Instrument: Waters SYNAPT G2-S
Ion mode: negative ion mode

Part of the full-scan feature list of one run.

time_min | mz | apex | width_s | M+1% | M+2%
9.63 | 878.437 | 6.2e2 | 10 | - | -
9.65 | 632.317 | 3.5e3 | 4 | - | -
9.65 | 607.420 | 1.8e3 | 36 | 44 | -
9.65 | 791.395 | 1.3e3 | 58 | - | -
9.65 | 581.308 | 1.2e3 | 32 | - | -
9.65 | 868.512 | 1.2e3 | 12 | - | -
9.65 | 836.528 | 1.1e3 | 31 | - | -
9.65 | 703.358 | 9.7e2 | 9 | - | -
9.67 | 1043.606 | 2.5e3 | 9 | - | -
9.67 | 900.499 | 1.2e3 | 23 | - | -
9.67 | 995.495 | 1.2e3 | 69 | - | -
9.67 | 681.324 | 1.0e3 | 10 | - | -
9.68 | 327.233 | 3.5e3 | 5 | - | -
9.68 | 852.475 | 2.8e3 | 7 | - | -
9.68 | 830.495 | 2.3e3 | 4 | - | -
9.68 | 461.266 | 1.4e3 | 11 | - | -
9.68 | 622.207 | 1.2e3 | 16 | - | -
9.68 | 922.492 | 6.8e2 | 29 | - | -
9.68 | 935.544 | 5.7e2 | 8 | - | -
9.70 | 373.202 | 3.2e3 | 28 | - | -
9.70 | 281.248 | 2.5e3 | 15 | - | -
9.70 | 633.419 | 1.4e3 | 13 | - | -
9.70 | 818.569 | 1.1e3 | 39 | - | -
9.70 | 851.290 | 8.7e2 | 9 | - | -
9.70 | 811.399 | 7.8e2 | 8 | - | -
9.70 | 913.510 | 7.8e2 | 28 | - | -
9.70 | 1062.773 | 6.8e2 | 6 | - | -
9.70 | 957.442 | 6.5e2 | 12 | - | -
9.73 | 667.305 | 2.9e3 | 13 | 43 | -
9.73 | 927.512 | 2.1e3 | 30 | - | -
9.73 | 405.140 | 1.6e3 | 17 | - | -
9.73 | 838.434 | 1.0e3 | 15 | - | -
9.73 | 868.460 | 9.2e2 | 11 | - | -
9.75 | 999.522 | 3.0e3 | 30 | 33 | -
9.75 | 828.482 | 2.1e3 | 9 | - | -
9.75 | 851.456 | 1.9e3 | 16 | - | -
9.75 | 1090.804 | 1.2e3 | 23 | - | -
9.75 | 823.294 | 1.0e3 | 19 | - | -
9.75 | 925.524 | 7.7e2 | 8 | - | -
9.76 | 939.503 | 1.2e3 | 49 | - | -
9.76 | 594.277 | 1.1e3 | 8 | - | -
9.76 | 860.491 | 8.2e2 | 8 | - | -
9.76 | 978.482 | 8.1e2 | 8 | - | -
9.78 | 726.387 | 3.6e3 | 28 | 26 | -
9.78 | 848.541 | 3.4e3 | 4 | - | -
9.78 | 351.221 | 2.7e3 | 9 | - | -
9.78 | 743.392 | 1.3e3 | 34 | 46 | -
9.78 | 836.521 | 1.3e3 | 22 | - | -
9.78 | 777.384 | 9.9e2 | 10 | - | -
9.78 | 727.378 | 8.7e2 | 8 | - | -
9.78 | 696.370 | 7.6e2 | 5 | - | -
9.78 | 895.519 | 7.5e2 | 14 | - | -
9.78 | 419.255 | 7.2e2 | 17 | - | -
9.80 | 270.207 | 2.5e3 | 4 | - | -
9.80 | 862.541 | 1.2e3 | 68 | - | -
9.80 | 738.385 | 1.2e3 | 32 | - | -
9.80 | 704.371 | 1.1e3 | 6 | - | -
9.80 | 791.400 | 1.1e3 | 12 | - | -
9.80 | 889.459 | 8.9e2 | 12 | - | -
9.80 | 924.477 | 8.8e2 | 26 | - | -
9.80 | 797.530 | 6.3e2 | 6 | - | -
9.82 | 614.343 | 3.6e3 | 3 | - | -
9.82 | 928.527 | 1.3e3 | 24 | - | -
9.82 | 1015.517 | 1.2e3 | 41 | - | -
9.82 | 792.395 | 9.3e2 | 40 | - | -
9.82 | 789.381 | 7.8e2 | 48 | - | -
9.82 | 1007.778 | 7.4e2 | 7 | - | -
9.82 | 536.371 | 7.3e2 | 17 | - | -
9.82 | 837.438 | 5.9e2 | 8 | - | -
9.83 | 911.508 | 2.6e3 | 33 | - | -
9.83 | 820.495 | 1.7e3 | 12 | - | -
9.83 | 1080.816 | 1.1e3 | 4 | - | -
9.83 | 733.548 | 9.3e2 | 57 | - | -
9.83 | 764.404 | 9.1e2 | 33 | - | -
9.83 | 919.481 | 7.6e2 | 19 | - | -
9.85 | 417.218 | 3.1e3 | 7 | 29 | -
9.85 | 395.153 | 1.1e3 | 4 | - | -
9.85 | 796.426 | 1.1e3 | 23 | - | -
9.85 | 929.476 | 1.0e3 | 10 | - | -
9.85 | 1013.504 | 9.8e2 | 48 | 56 | -
9.85 | 876.472 | 9.5e2 | 9 | - | -
9.85 | 522.392 | 9.0e2 | 15 | - | -
9.85 | 467.317 | 7.9e2 | 11 | - | -
9.85 | 935.543 | 6.9e2 | 12 | - | -
9.87 | 819.425 | 1.2e3 | 25 | 69 | -
9.87 | 835.422 | 1.2e3 | 45 | - | -
9.87 | 596.392 | 1.2e3 | 35 | - | -
9.87 | 935.532 | 1.0e3 | 22 | - | -
9.87 | 445.132 | 1.0e3 | 23 | - | -
9.87 | 866.433 | 8.8e2 | 11 | - | -
9.87 | 904.523 | 8.6e2 | 15 | - | -
9.87 | 625.334 | 8.1e2 | 5 | - | -
9.87 | 899.494 | 7.7e2 | 10 | - | -
9.87 | 898.489 | 7.0e2 | 10 | - | -
9.87 | 960.458 | 6.5e2 | 6 | - | -
9.87 | 905.464 | 5.8e2 | 6 | - | -
9.88 | 395.247 | 2.7e3 | 7 | - | -
9.88 | 874.477 | 2.2e3 | 7 | - | -
9.88 | 510.283 | 2.0e3 | 7 | - | -
9.88 | 737.384 | 1.9e3 | 39 | - | -
9.88 | 984.531 | 1.9e3 | 55 | - | -
9.88 | 614.330 | 1.6e3 | 7 | - | -
9.88 | 945.497 | 1.1e3 | 27 | - | -
9.88 | 416.283 | 7.0e2 | 5 | - | -
9.91 | 321.210 | 2.1e3 | 10 | - | -
9.91 | 873.449 | 1.5e3 | 20 | - | -
9.91 | 861.504 | 1.1e3 | 8 | - | -
9.91 | 926.511 | 1.0e3 | 9 | - | -
9.91 | 479.320 | 7.0e2 | 15 | - | -
9.93 | 305.248 | 1.6e3 | 6 | - | -
9.93 | 834.441 | 1.0e3 | 30 | - | -
9.93 | 919.548 | 6.2e2 | 6 | - | -
9.95 | 969.541 | 1.8e3 | 17 | - | -
9.95 | 908.493 | 1.2e3 | 7 | - | -
9.95 | 682.353 | 9.6e2 | 34 | - | -
9.95 | 790.381 | 8.6e2 | 23 | - | -
9.95 | 996.497 | 7.8e2 | 25 | - | -
9.96 | 317.212 | 1.8e3 | 7 | - | -
9.96 | 439.272 | 1.8e3 | 6 | - | -
9.96 | 751.400 | 1.7e3 | 30 | 66 | -
9.96 | 776.399 | 1.1e3 | 38 | - | -
9.96 | 868.472 | 7.1e2 | 10 | - | -
9.96 | 772.639 | 7.0e2 | 4 | - | -
9.98 | 980.501 | 1.8e3 | 25 | - | -
9.98 | 821.441 | 1.4e3 | 24 | - | -
9.98 | 778.551 | 1.3e3 | 34 | - | -
9.98 | 912.512 | 1.3e3 | 48 | - | -
9.98 | 868.518 | 1.3e3 | 12 | 47 | -
9.98 | 887.451 | 6.9e2 | 10 | - | -
10.00 | 848.452 | 2.5e3 | 4 | - | -
10.00 | 856.506 | 1.9e3 | 13 | - | -
10.00 | 815.551 | 1.3e3 | 11 | - | -
10.00 | 411.214 | 1.2e3 | 6 | - | -
10.00 | 943.497 | 9.2e2 | 17 | - | -
10.00 | 922.493 | 8.4e2 | 9 | - | -
10.00 | 973.522 | 5.6e2 | 6 | - | -
10.02 | 925.490 | 3.2e3 | 53 | 59 | -
10.02 | 584.319 | 2.8e3 | 4 | - | -
10.02 | 820.501 | 1.9e3 | 16 | - | -
10.02 | 893.482 | 1.8e3 | 20 | - | -
10.02 | 900.506 | 1.5e3 | 36 | - | -
10.02 | 881.496 | 9.4e2 | 10 | - | -
10.02 | 816.505 | 8.2e2 | 13 | - | -
10.02 | 797.586 | 7.6e2 | 23 | - | -
10.02 | 855.442 | 5.7e2 | 9 | - | -
10.03 | 409.235 | 2.2e3 | 17 | - | -
10.03 | 998.512 | 1.7e3 | 50 | - | -
10.03 | 740.404 | 1.7e3 | 27 | - | -
10.03 | 689.552 | 1.5e3 | 82 | - | -
10.03 | 508.303 | 1.5e3 | 8 | - | -
10.03 | 891.461 | 1.2e3 | 18 | - | -
10.03 | 923.473 | 1.2e3 | 64 | - | -
10.03 | 805.571 | 8.6e2 | 33 | - | -
10.03 | 978.484 | 7.2e2 | 11 | - | -
10.03 | 435.249 | 5.8e2 | 6 | - | -
10.05 | 602.216 | 3.5e3 | 5 | - | -
10.05 | 522.319 | 2.2e3 | 6 | - | -
10.05 | 736.517 | 2.0e3 | 40 | 70 | -
10.05 | 865.442 | 1.6e3 | 26 | - | -
10.05 | 487.260 | 1.4e3 | 7 | - | -
10.05 | 269.212 | 1.4e3 | 11 | - | -
10.05 | 775.400 | 1.3e3 | 36 | - | -
10.05 | 851.471 | 1.2e3 | 10 | - | -
10.05 | 928.530 | 1.0e3 | 39 | - | -
10.05 | 694.390 | 9.7e2 | 4 | - | -
10.05 | 562.347 | 8.5e2 | 12 | - | -
10.05 | 497.288 | 8.2e2 | 11 | - | -
10.05 | 941.482 | 8.1e2 | 32 | - | -
10.05 | 830.493 | 8.0e2 | 6 | - | -
10.05 | 808.428 | 7.2e2 | 12 | - | -
10.05 | 991.533 | 6.5e2 | 7 | - | -
10.05 | 805.411 | 6.2e2 | 20 | - | -
10.07 | 979.498 | 3.3e3 | 53 | - | -
10.07 | 694.354 | 1.1e3 | 35 | - | -
10.07 | 953.520 | 9.0e2 | 9 | - | -
10.10 | 387.214 | 2.3e3 | 8 | - | -
10.10 | 763.401 | 1.6e3 | 36 | - | -
10.10 | 899.508 | 8.5e2 | 9 | - | -
10.10 | 666.354 | 8.1e2 | 20 | - | -
10.10 | 906.501 | 6.8e2 | 6 | - | -
10.10 | 778.540 | 6.7e2 | 8 | - | -
10.11 | 997.509 | 3.3e3 | 49 | - | -
10.11 | 594.284 | 2.4e3 | 21 | 37 | -
10.11 | 592.325 | 1.5e3 | 8 | - | -
10.11 | 640.345 | 1.2e3 | 6 | - | -
10.11 | 680.340 | 1.1e3 | 33 | - | -
10.11 | 753.416 | 9.3e2 | 47 | - | -
10.11 | 664.382 | 7.4e2 | 8 | - | -
10.13 | 303.232 | 2.2e3 | 5 | - | -
10.13 | 953.550 | 1.6e3 | 39 | - | -
10.15 | 833.441 | 1.8e3 | 18 | - | -
10.15 | 823.439 | 1.0e3 | 17 | - | -
10.15 | 624.314 | 9.8e2 | 30 | - | -
10.15 | 816.495 | 5.6e2 | 8 | - | -
10.16 | 345.243 | 1.8e3 | 6 | - | -
10.16 | 834.448 | 1.6e3 | 9 | - | -
10.16 | 786.524 | 1.2e3 | 4 | - | -
10.16 | 892.461 | 1.2e3 | 11 | - | -
10.16 | 638.329 | 1.0e3 | 37 | - | -
10.16 | 862.511 | 8.5e2 | 25 | - | -
